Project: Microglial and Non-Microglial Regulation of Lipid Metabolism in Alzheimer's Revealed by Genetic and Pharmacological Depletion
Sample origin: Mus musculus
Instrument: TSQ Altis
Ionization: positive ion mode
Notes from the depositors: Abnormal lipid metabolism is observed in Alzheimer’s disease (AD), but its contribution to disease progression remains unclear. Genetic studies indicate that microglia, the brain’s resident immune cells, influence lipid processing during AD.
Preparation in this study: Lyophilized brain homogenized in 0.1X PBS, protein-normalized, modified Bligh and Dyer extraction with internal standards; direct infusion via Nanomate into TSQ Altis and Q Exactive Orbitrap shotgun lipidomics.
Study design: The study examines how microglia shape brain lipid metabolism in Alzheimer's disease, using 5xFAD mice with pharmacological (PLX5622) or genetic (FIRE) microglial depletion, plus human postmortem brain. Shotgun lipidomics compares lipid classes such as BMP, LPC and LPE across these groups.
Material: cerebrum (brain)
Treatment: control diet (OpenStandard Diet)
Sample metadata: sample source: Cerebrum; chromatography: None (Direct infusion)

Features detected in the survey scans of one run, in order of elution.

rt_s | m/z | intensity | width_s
30 | 905.5 | 2.9e5 | 277
30 | 985.7 | 2.8e5 | 276
30 | 865.5 | 2.8e5 | 16
30 | 904.9 | 2.6e5 | 5
30 | 911.3 | 2.4e5 | 21
30 | 926.8 | 2.2e5 | 21
30 | 544.4 | 2.1e5 | 35
31 | 857.7 | 7.3e5 | 8
31 | 606.5 | 3.3e5 | 30
31 | 912.3 | 2.5e5 | 21
31 | 882.9 | 2.3e5 | 13
31 | 942.4 | 2.2e5 | 6
31 | 869.1 | 1.9e5 | 17
32 | 851.8 | 3.1e5 | 9
32 | 979.7 | 2.8e5 | 12
32 | 625.1 | 2.7e5 | 15
32 | 978.7 | 2.6e5 | 24
32 | 870.2 | 2.4e5 | 20
32 | 890.2 | 2.3e5 | 9
33 | 727.2 | 2.7e5 | 9
33 | 585.6 | 2.7e5 | 11
33 | 920.3 | 2.5e5 | 30
33 | 957.4 | 2.3e5 | 24
33 | 959.3 | 2.1e5 | 287
34 | 975.7 | 4.8e5 | 5
34 | 810.3 | 4.6e5 | 10
34 | 974.8 | 3.1e5 | 18
34 | 925.9 | 2.9e5 | 27
34 | 719.0 | 2.5e5 | 21
34 | 875.2 | 2.3e5 | 10
34 | 882.2 | 2.3e5 | 8
34 | 937.2 | 2.1e5 | 35
34 | 906.0 | 1.9e5 | 11
35 | 878.7 | 4.5e5 | 4
35 | 710.9 | 2.9e5 | 12
35 | 659.0 | 2.8e5 | 7
35 | 927.8 | 2.5e5 | 287
35 | 953.1 | 2.1e5 | 17
36 | 710.2 | 3.9e5 | 27
36 | 687.2 | 3.7e5 | 11
36 | 700.2 | 3.6e5 | 6
36 | 721.6 | 3.1e5 | 13
36 | 624.3 | 2.9e5 | 277
36 | 901.0 | 2.6e5 | 9
36 | 995.0 | 2.2e5 | 28
36 | 594.4 | 2.1e5 | 24
36 | 613.9 | 2.1e5 | 9
36 | 657.0 | 1.9e5 | 6
36 | 554.8 | 1.8e5 | 15
37 | 872.8 | 6.7e5 | 6
37 | 699.5 | 3.3e5 | 18
37 | 940.1 | 3.0e5 | 14
37 | 627.4 | 2.9e5 | 25
37 | 567.6 | 2.7e5 | 3
37 | 947.9 | 2.6e5 | 294
37 | 966.0 | 2.5e5 | 23
37 | 907.9 | 2.4e5 | 277
38 | 943.8 | 4.6e5 | 8
38 | 948.7 | 3.0e5 | 25
38 | 898.0 | 3.0e5 | 13
38 | 852.5 | 2.8e5 | 32
38 | 535.4 | 2.8e5 | 8
38 | 968.1 | 2.6e5 | 275
38 | 889.2 | 2.5e5 | 31
38 | 716.0 | 2.5e5 | 8
38 | 617.0 | 2.4e5 | 14
38 | 909.2 | 2.4e5 | 9
38 | 990.8 | 2.3e5 | 40
38 | 925.5 | 2.3e5 | 13
38 | 981.2 | 2.3e5 | 286
38 | 830.1 | 2.0e5 | 8
39 | 951.8 | 4.2e5 | 13
39 | 584.6 | 3.0e5 | 17
39 | 653.2 | 2.9e5 | 21
39 | 891.6 | 2.4e5 | 286
39 | 559.1 | 2.0e5 | 23
39 | 550.8 | 1.9e5 | 7
39 | 989.2 | 1.9e5 | 26
40 | 956.9 | 4.3e5 | 7
40 | 677.3 | 2.9e5 | 25
40 | 858.4 | 2.5e5 | 9
40 | 625.3 | 2.2e5 | 266
40 | 877.3 | 2.1e5 | 35
40 | 635.7 | 2.0e5 | 17
41 | 883.4 | 3.2e5 | 8
41 | 598.9 | 3.1e5 | 16
41 | 847.0 | 2.7e5 | 17
41 | 941.6 | 2.7e5 | 264
41 | 879.0 | 2.4e5 | 6
41 | 874.4 | 2.2e5 | 30
41 | 612.4 | 2.1e5 | 275
41 | 662.2 | 1.9e5 | 13
41 | 649.6 | 1.9e5 | 5
42 | 726.6 | 3.2e5 | 291
42 | 892.1 | 2.1e5 | 272
43 | 827.6 | 4.4e5 | 18
43 | 936.1 | 2.0e5 | 6
44 | 859.8 | 2.9e5 | 5
44 | 940.5 | 2.2e5 | 262
44 | 861.2 | 2.2e5 | 9
